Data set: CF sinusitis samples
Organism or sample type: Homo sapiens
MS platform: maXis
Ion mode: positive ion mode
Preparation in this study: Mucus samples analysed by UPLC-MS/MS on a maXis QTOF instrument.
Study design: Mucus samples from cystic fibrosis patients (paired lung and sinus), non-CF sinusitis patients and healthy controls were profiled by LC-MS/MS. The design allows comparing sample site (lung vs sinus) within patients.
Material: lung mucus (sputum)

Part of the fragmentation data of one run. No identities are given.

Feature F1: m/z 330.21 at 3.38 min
118.00 <75>
172.12 <49>
187.96 <46>
193.94 <47>
215.14 <45>
225.17 <71>
227.12 <67>
231.13 <73>
250.39 <49>
250.89 <52>
253.17 <55>
259.93 <45>
272.45 <46>
276.90 <46>
283.92 <60>
284.90 <47>
285.58 <52>
288.07 <53>
290.91 <100>
292.91 <51>
299.90 <46>
308.92 <47>

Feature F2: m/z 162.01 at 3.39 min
88.95 <90>
97.96 <72>
104.01 <23>
106.96 <39>
115.97 <100>
116.48 <31>
119.07 <28>
120.94 <25>
122.01 <26>
124.97 <69>
133.98 <91>
134.05 <36>
134.94 <61>
134.98 <26>
135.10 <26>
135.94 <24>
138.95 <25>
140.03 <38>
140.99 <41>
142.99 <37>
155.46 <29>
156.96 <24>

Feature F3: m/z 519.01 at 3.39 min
273.68 <55>
368.35 <46>
368.49 <52>
373.47 <48>
404.22 <58>
404.27 <48>
413.35 <55>
413.77 <55>
421.69 <47>
424.47 <46>
432.67 <50>
441.66 <45>
445.50 <48>
451.49 <100>
454.82 <48>
455.80 <48>
462.81 <45>
481.50 <54>
498.50 <58>
499.00 <52>
507.50 <87>
517.28 <46>

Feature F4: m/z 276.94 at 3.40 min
97.99 <44>
125.03 <42>
134.94 <100>
152.95 <75>
183.90 <44>
185.93 <64>
191.94 <46>
192.93 <39>
194.90 <38>
212.92 <40>
215.03 <46>
217.93 <55>
231.94 <48>
232.43 <46>
236.95 <62>
239.94 <40>
241.94 <49>
254.87 <41>
260.91 <46>
261.07 <39>
261.93 <50>
271.43 <40>

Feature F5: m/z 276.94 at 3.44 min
97.99 <28>
116.93 <22>
134.94 <100>
145.02 <24>
152.95 <35>
158.90 <31>
175.93 <22>
181.94 <30>
182.94 <28>
190.95 <22>
194.91 <39>
194.94 <23>
212.45 <22>
218.93 <23>
230.44 <25>
230.93 <27>
234.41 <23>
234.92 <23>
236.95 <40>
252.44 <28>
259.93 <27>
259.97 <22>

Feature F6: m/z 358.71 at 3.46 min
116.07 <21>
128.11 <26>
129.10 <14>
156.12 <14>
173.13 <100>
174.14 <19>
185.10 <18>
211.12 <16>
211.47 <14>
237.14 <15>
254.16 <20>
258.65 <24>
271.05 <13>
280.88 <13>
281.89 <14>
283.87 <14>
299.91 <14>
300.41 <14>
301.68 <14>
305.22 <15>
306.91 <16>
319.15 <13>

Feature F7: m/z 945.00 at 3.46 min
107.97 <43>
138.06 <53>
252.14 <44>
321.13 <38>
351.17 <44>
366.15 <42>
437.73 <46>
458.20 <44>
477.28 <43>
488.58 <56>
491.24 <50>
512.19 <47>
564.77 <53>
688.90 <44>
723.07 <56>
759.66 <50>
767.38 <45>
793.64 <39>
822.65 <52>
833.70 <49>
911.02 <48>
945.01 <100>

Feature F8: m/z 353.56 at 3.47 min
110.07 <57>
129.10 <64>
160.99 <61>
186.92 <56>
228.14 <62>
230.93 <95>
236.96 <56>
248.95 <99>
260.91 <64>
275.09 <62>
278.70 <60>
281.44 <60>
281.92 <78>
285.17 <58>
293.17 <57>
299.21 <57>
302.13 <63>
308.90 <58>
312.91 <100>
323.87 <61>
326.20 <67>
330.93 <59>

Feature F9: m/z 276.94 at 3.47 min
134.94 <97>
140.00 <40>
155.92 <50>
167.94 <48>
174.89 <49>
177.10 <40>
180.95 <100>
185.92 <62>
192.09 <43>
193.43 <57>
195.42 <45>
200.95 <41>
203.93 <44>
216.94 <54>
223.43 <51>
231.43 <51>
231.93 <46>
234.96 <47>
239.93 <41>
240.94 <56>
248.94 <40>
259.97 <57>

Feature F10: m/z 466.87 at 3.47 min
110.07 <85>
129.10 <76>
136.07 <55>
176.07 <57>
181.11 <53>
183.12 <57>
201.12 <56>
238.90 <52>
254.91 <51>
269.50 <60>
280.15 <57>
306.60 <60>
308.85 <63>
341.18 <51>
346.12 <57>
352.68 <65>
352.88 <100>
372.19 <57>
388.90 <76>
389.60 <60>
404.88 <55>
421.13 <50>

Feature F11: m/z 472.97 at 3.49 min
114.06 <54>
173.09 <52>
197.13 <51>
200.18 <52>
201.12 <74>
268.65 <52>
284.13 <89>
321.21 <53>
326.18 <74>
370.67 <54>
383.27 <64>
384.29 <54>
388.36 <52>
404.15 <55>
407.35 <59>
409.11 <70>
413.28 <52>
422.85 <52>
435.40 <57>
461.26 <80>
461.29 <58>
473.32 <100>

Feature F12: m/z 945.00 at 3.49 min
148.12 <30>
187.08 <25>
204.08 <23>
207.11 <40>
274.10 <32>
326.17 <41>
354.18 <36>
474.21 <34>
512.31 <28>
557.70 <27>
604.30 <22>
611.29 <23>
752.34 <26>
766.39 <22>
776.63 <24>
782.21 <26>
802.16 <34>
834.36 <28>
914.40 <20>
934.41 <30>
944.99 <100>
945.11 <19>

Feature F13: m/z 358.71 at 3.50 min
186.92 <54>
191.58 <52>
218.96 <53>
242.95 <50>
254.12 <52>
263.87 <55>
265.88 <52>
268.08 <55>
269.92 <55>
271.88 <50>
277.44 <58>
284.14 <50>
290.90 <100>
292.91 <54>
295.17 <52>
299.91 <93>
301.93 <52>
302.51 <52>
311.40 <53>
312.88 <64>
327.14 <55>
338.93 <76>

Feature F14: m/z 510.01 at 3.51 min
101.07 <56>
129.10 <100>
132.11 <52>
136.08 <56>
147.08 <67>
173.13 <87>
187.11 <63>
334.85 <55>
349.91 <66>
364.92 <71>
367.41 <66>
378.72 <58>
384.88 <52>
385.87 <67>
387.43 <59>
391.90 <56>
401.26 <54>
406.19 <57>
407.94 <86>
408.95 <57>
436.17 <63>
472.81 <77>

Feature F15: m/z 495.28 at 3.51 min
102.06 <45>
162.02 <45>
166.08 <71>
170.07 <49>
173.13 <70>
187.14 <43>
199.08 <71>
201.13 <69>
252.15 <47>
279.17 <100>
312.15 <47>
328.70 <45>
342.70 <44>
352.18 <45>
363.76 <65>
383.55 <43>
403.98 <47>
431.82 <46>
435.61 <49>
449.82 <45>
451.51 <47>
472.21 <45>

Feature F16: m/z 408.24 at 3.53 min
102.06 <44>
120.08 <68>
128.07 <39>
226.13 <43>
236.60 <41>
288.17 <41>
300.40 <74>
302.93 <42>
320.42 <39>
321.05 <43>
324.89 <50>
331.84 <45>
343.16 <46>
346.39 <39>
350.87 <39>
360.20 <51>
363.71 <43>
368.88 <100>
369.87 <41>
385.91 <55>
388.90 <46>
396.50 <54>

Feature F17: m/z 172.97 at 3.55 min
97.96 <27>
98.46 <24>
106.96 <29>
115.97 <35>
116.47 <33>
116.93 <21>
120.00 <29>
124.98 <29>
125.97 <32>
132.00 <32>
133.98 <58>
134.46 <26>
136.95 <29>
138.95 <42>
142.95 <24>
142.99 <23>
147.99 <26>
151.47 <32>
156.96 <100>
158.96 <28>
170.97 <26>
172.93 <25>

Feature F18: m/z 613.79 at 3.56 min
143.11 <55>
201.08 <100>
219.10 <92>
227.18 <59>
350.40 <56>
382.18 <52>
396.86 <58>
410.20 <51>
418.17 <58>
422.35 <58>
443.20 <58>
472.61 <56>
484.93 <59>
496.75 <54>
518.83 <62>
532.61 <53>
536.13 <58>
537.56 <52>
549.96 <65>
569.26 <55>
575.30 <65>
599.82 <59>

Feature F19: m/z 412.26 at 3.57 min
129.07 <31>
130.05 <34>
171.11 <30>
184.07 <36>
250.97 <36>
269.93 <40>
274.90 <36>
284.64 <40>
305.22 <30>
323.34 <35>
327.10 <33>
338.91 <41>
341.23 <32>
368.89 <56>
369.17 <30>
369.87 <30>
370.89 <100>
386.89 <35>
388.90 <42>
389.87 <33>
389.89 <41>
390.90 <37>

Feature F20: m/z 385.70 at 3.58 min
102.06 <75>
121.06 <53>
127.06 <53>
155.12 <56>
176.12 <59>
187.11 <100>
188.11 <85>
208.88 <57>
223.08 <55>
242.91 <60>
286.49 <60>
291.40 <56>
291.91 <61>
293.87 <70>
302.87 <57>
307.55 <57>
309.58 <56>
317.19 <59>
321.84 <54>
345.89 <61>
360.89 <52>
364.87 <75>

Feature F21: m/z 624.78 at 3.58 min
105.06 <11>
136.08 <12>
145.06 <13>
185.09 <12>
185.17 <11>
186.08 <12>
217.09 <12>
226.11 <14>
231.10 <13>
242.20 <14>
251.15 <12>
297.13 <16>
301.16 <12>
310.17 <16>
443.03 <12>
500.24 <17>
549.49 <12>
551.06 <13>
620.30 <12>
622.03 <100>
623.04 <24>
624.82 <13>

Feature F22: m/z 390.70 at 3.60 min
129.11 <31>
149.02 <23>
187.11 <50>
267.63 <30>
275.67 <50>
276.17 <30>
276.89 <26>
281.14 <60>
283.65 <55>
312.91 <21>
316.68 <21>
324.18 <69>
324.68 <33>
333.18 <100>
333.69 <31>
334.87 <23>
341.87 <22>
347.18 <32>
352.88 <22>
365.19 <27>
383.19 <27>
390.70 <62>

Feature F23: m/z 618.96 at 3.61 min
158.09 <69>
169.06 <74>
173.14 <80>
181.10 <65>
201.10 <68>
207.12 <83>
229.16 <76>
236.11 <64>
272.17 <67>
277.13 <67>
278.11 <77>
391.19 <64>
400.52 <85>
420.83 <80>
482.31 <68>
510.82 <71>
520.23 <100>
530.42 <98>
567.70 <70>
584.75 <73>
603.91 <70>
605.80 <70>

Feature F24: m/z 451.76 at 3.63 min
120.08 <18>
157.10 <14>
173.13 <100>
174.13 <28>
203.07 <13>
223.97 <18>
235.65 <16>
236.14 <14>
254.16 <22>
284.16 <15>
293.17 <14>
323.23 <13>
348.85 <15>
351.70 <38>
351.82 <13>
352.20 <27>
359.86 <14>
378.91 <13>
380.89 <15>
384.20 <18>
385.36 <14>
393.30 <15>

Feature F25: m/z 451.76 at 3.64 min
118.09 <9>
173.13 <100>
174.13 <14>
185.05 <7>
201.13 <22>
244.97 <7>
245.08 <6>
245.14 <9>
250.16 <7>
254.17 <14>
280.17 <7>
293.67 <13>
302.17 <9>
351.70 <11>
352.70 <12>
353.94 <7>
354.86 <7>
386.76 <8>
392.68 <7>
394.85 <7>
401.24 <14>
413.27 <7>

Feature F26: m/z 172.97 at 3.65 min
97.96 <95>
98.46 <54>
100.94 <37>
106.96 <51>
108.05 <46>
112.46 <62>
116.93 <100>
117.94 <35>
124.97 <48>
125.47 <44>
125.97 <49>
132.01 <91>
133.98 <63>
134.95 <47>
134.98 <61>
135.01 <50>
138.95 <94>
142.99 <57>
150.01 <38>
152.95 <47>
156.96 <38>
170.97 <53>

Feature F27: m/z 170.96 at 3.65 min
97.96 <38>
106.96 <50>
115.97 <18>
116.93 <100>
117.08 <16>
117.13 <20>
117.93 <29>
124.97 <33>
129.02 <25>
133.98 <50>
134.48 <35>
134.94 <63>
134.98 <32>
135.94 <22>
135.96 <21>
136.95 <41>
138.96 <28>
152.96 <54>
154.95 <34>
158.20 <34>
159.90 <22>
170.96 <31>

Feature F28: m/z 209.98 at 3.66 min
97.96 <25>
106.96 <41>
115.97 <94>
116.93 <42>
124.97 <58>
131.97 <22>
133.98 <64>
134.95 <22>
140.96 <100>
142.45 <21>
142.99 <36>
155.06 <21>
158.97 <22>
161.96 <24>
172.97 <22>
173.47 <27>
176.98 <24>
177.98 <22>
180.92 <28>
193.96 <24>
194.91 <33>
197.03 <24>

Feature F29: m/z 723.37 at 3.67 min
185.17 <100>
213.16 <86>
249.12 <28>
302.22 <49>
367.16 <30>
483.24 <33>
510.29 <28>
528.88 <32>
592.31 <28>
608.96 <29>
609.29 <32>
632.27 <28>
634.27 <28>
642.89 <28>
643.20 <31>
645.72 <33>
667.31 <28>
683.61 <40>
710.69 <36>
712.32 <37>
717.37 <30>
723.70 <28>

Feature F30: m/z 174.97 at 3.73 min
88.95 <61>
116.93 <59>
116.99 <42>
120.95 <38>
125.47 <38>
131.06 <32>
134.94 <62>
138.95 <79>
139.96 <45>
140.96 <100>
145.46 <44>
145.95 <38>
146.09 <43>
148.95 <42>
150.96 <42>
156.96 <92>
157.96 <28>
164.47 <62>
168.97 <44>
174.97 <63>
174.99 <58>
175.03 <55>
